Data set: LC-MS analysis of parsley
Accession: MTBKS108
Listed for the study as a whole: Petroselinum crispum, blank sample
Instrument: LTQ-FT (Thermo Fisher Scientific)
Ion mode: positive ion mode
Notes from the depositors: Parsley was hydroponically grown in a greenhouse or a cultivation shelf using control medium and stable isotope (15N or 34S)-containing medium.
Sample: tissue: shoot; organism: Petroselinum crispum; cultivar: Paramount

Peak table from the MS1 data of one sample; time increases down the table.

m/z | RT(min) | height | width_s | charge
884.523 | 101.01 | 2.4e6 | 12 | 1
905.456 | 101.01 | 2.5e5 | 12 | 1
618.429 | 101.11 | 1.6e5 | 12 | 1
840.497 | 101.21 | 5.5e6 | 13 | 1
861.429 | 101.21 | 6.4e5 | 12 | 1
845.456 | 101.24 | 1.5e5 | 13 | 1
452.244 | 101.28 | 1.6e5 | 10 | 1
796.471 | 101.43 | 1.1e7 | 13 | 1
817.403 | 101.43 | 1.1e6 | 13 | 1
779.448 | 101.43 | 2.5e5 | 13 | 1
801.430 | 101.46 | 3.3e5 | 13 | 1
780.528 | 101.61 | 2.8e5 | 13 | 1
752.445 | 101.67 | 1.8e7 | 12 | 1
773.376 | 101.67 | 1.9e6 | 12 | 1
757.403 | 101.67 | 9.0e5 | 11 | 1
735.422 | 101.67 | 4.9e5 | 11 | 1
766.464 | 101.67 | 1.8e5 | 12 | 1
645.371 | 101.67 | 1.7e5 | 11 | 1
691.396 | 101.90 | 5.8e5 | 10 | 1
722.438 | 101.90 | 3.9e5 | 12 | 1
708.419 | 101.92 | 2.5e7 | 12 | 1
729.350 | 101.92 | 2.9e6 | 12 | 1
713.377 | 101.92 | 1.6e6 | 12 | 1
601.345 | 101.92 | 3.3e5 | 12 | 1
664.407 | 102.11 | 1.6e5 | 13 | 1
664.393 | 102.14 | 3.1e7 | 13 | 1
685.324 | 102.14 | 3.7e6 | 13 | 1
669.350 | 102.14 | 2.3e6 | 12 | 1
678.412 | 102.14 | 6.4e5 | 10 | 1
557.318 | 102.14 | 5.9e5 | 10 | 1
647.369 | 102.14 | 5.2e5 | 10 | 1
692.427 | 102.14 | 2.0e5 | 10 | 1
748.454 | 102.14 | 1.8e5 | 10 | 1
731.439 | 102.14 | 1.8e5 | 9 | 1
778.514 | 102.28 | 1.9e5 | 9 | 1
620.367 | 102.36 | 3.8e7 | 13 | 1
704.429 | 102.36 | 4.5e5 | 9 | 1
603.344 | 102.36 | 3.5e5 | 10 | 1
641.279 | 102.36 | 1.6e5 | 13 | 1
641.298 | 102.39 | 4.4e6 | 13 | 1
625.324 | 102.39 | 3.5e6 | 13 | 1
634.385 | 102.39 | 1.2e6 | 12 | 1
513.292 | 102.39 | 9.6e5 | 12 | 1
623.370 | 102.39 | 9.2e5 | 12 | 1
648.402 | 102.39 | 3.9e5 | 12 | 1
620.332 | 102.39 | 3.4e5 | 13 | 1
690.413 | 102.39 | 3.2e5 | 9 | 1
687.413 | 102.39 | 2.8e5 | 9 | 1
673.398 | 102.39 | 2.1e5 | 9 | 1
578.339 | 102.53 | 7.6e5 | 4 | -
708.423 | 102.55 | 1.6e5 | 15 | 1
469.265 | 102.63 | 1.3e6 | 12 | 1
576.328 | 102.63 | 8.4e5 | 14 | 1
660.401 | 102.63 | 7.9e5 | 10 | 1
604.374 | 102.63 | 5.0e5 | 14 | 1
646.385 | 102.63 | 4.2e5 | 10 | 1
576.357 | 102.63 | 3.0e5 | 12 | 1
643.386 | 102.63 | 2.3e5 | 9 | 1
629.370 | 102.63 | 1.5e5 | 10 | 1
577.328 | 102.63 | 1.4e5 | 14 | -
576.341 | 102.67 | 3.0e7 | 15 | 1
581.297 | 102.67 | 4.2e6 | 15 | 1
597.271 | 102.67 | 3.6e6 | 15 | 1
590.358 | 102.67 | 1.5e6 | 14 | 1
597.254 | 102.70 | 1.5e5 | 15 | 1
578.329 | 102.73 | 2.0e5 | 14 | -
664.396 | 102.80 | 3.2e5 | 11 | 1
538.268 | 102.83 | 1.9e5 | 9 | -
535.315 | 102.83 | 1.7e5 | 6 | -
554.243 | 102.88 | 2.0e5 | 19 | -
537.259 | 102.88 | 1.6e5 | 16 | 1
532.315 | 102.91 | 2.3e7 | 14 | 1
537.270 | 102.91 | 4.8e6 | 16 | 1
553.244 | 102.91 | 3.1e6 | 16 | 1
546.331 | 102.91 | 2.1e6 | 14 | 1
616.374 | 102.91 | 1.3e6 | 12 | 1
425.239 | 102.91 | 8.4e5 | 10 | 1
560.347 | 102.91 | 7.5e5 | 14 | 1
602.358 | 102.91 | 6.2e5 | 10 | 1
599.359 | 102.91 | 1.9e5 | 10 | 1
585.343 | 102.91 | 1.6e5 | 10 | 1
532.304 | 102.94 | 5.8e5 | 14 | 1
620.369 | 103.06 | 4.9e5 | 12 | 1
491.316 | 103.09 | 6.1e5 | 10 | 1
513.298 | 103.09 | 2.6e5 | 8 | 1
898.544 | 103.11 | 2.2e5 | 13 | 1
488.288 | 103.22 | 1.6e7 | 16 | 1
509.218 | 103.22 | 1.8e6 | 14 | 1
502.305 | 103.22 | 1.2e6 | 16 | 1
572.347 | 103.22 | 1.0e6 | 14 | 1
516.321 | 103.22 | 5.1e5 | 16 | 1
558.332 | 103.22 | 4.3e5 | 14 | 1
494.243 | 103.22 | 2.0e5 | 14 | -
493.244 | 103.25 | 2.6e6 | 16 | 1
381.213 | 103.25 | 4.3e5 | 12 | 1
488.279 | 103.25 | 3.3e5 | 14 | -
489.285 | 103.25 | 2.2e5 | 21 | -
576.342 | 103.34 | 5.8e5 | 13 | 1
854.516 | 103.38 | 2.9e5 | 13 | 1
617.420 | 103.53 | 1.2e6 | 15 | 1
810.490 | 103.56 | 2.4e5 | 15 | 1
444.262 | 103.59 | 3.4e6 | 13 | 1
465.193 | 103.59 | 4.1e5 | 13 | 1
449.219 | 103.59 | 3.8e5 | 13 | 1
445.263 | 103.59 | 2.4e5 | 13 | 1
458.279 | 103.59 | 1.9e5 | 13 | 1
532.316 | 103.62 | 3.3e5 | 15 | 1
528.321 | 103.62 | 1.8e5 | 13 | 1
766.464 | 103.83 | 2.1e5 | 16 | 1
583.416 | 103.95 | 2.0e5 | 23 | 1
599.409 | 103.98 | 1.1e7 | 17 | 1
615.405 | 103.98 | 4.5e5 | 44 | 1
435.290 | 103.98 | 1.6e5 | 24 | 1
926.585 | 104.36 | 4.6e5 | 22 | 1
543.288 | 104.46 | 4.4e5 | 16 | 1
505.331 | 104.49 | 3.3e6 | 14 | 1
527.313 | 104.49 | 1.1e6 | 18 | 1
1031.639 | 104.49 | 8.1e5 | 14 | 1
536.374 | 104.49 | 4.2e5 | 16 | 1
1026.684 | 104.49 | 4.1e5 | 12 | 1
550.390 | 104.49 | 1.6e5 | 14 | 1
620.367 | 105.10 | 2.8e5 | 7 | 1
576.341 | 105.10 | 1.7e5 | 12 | -
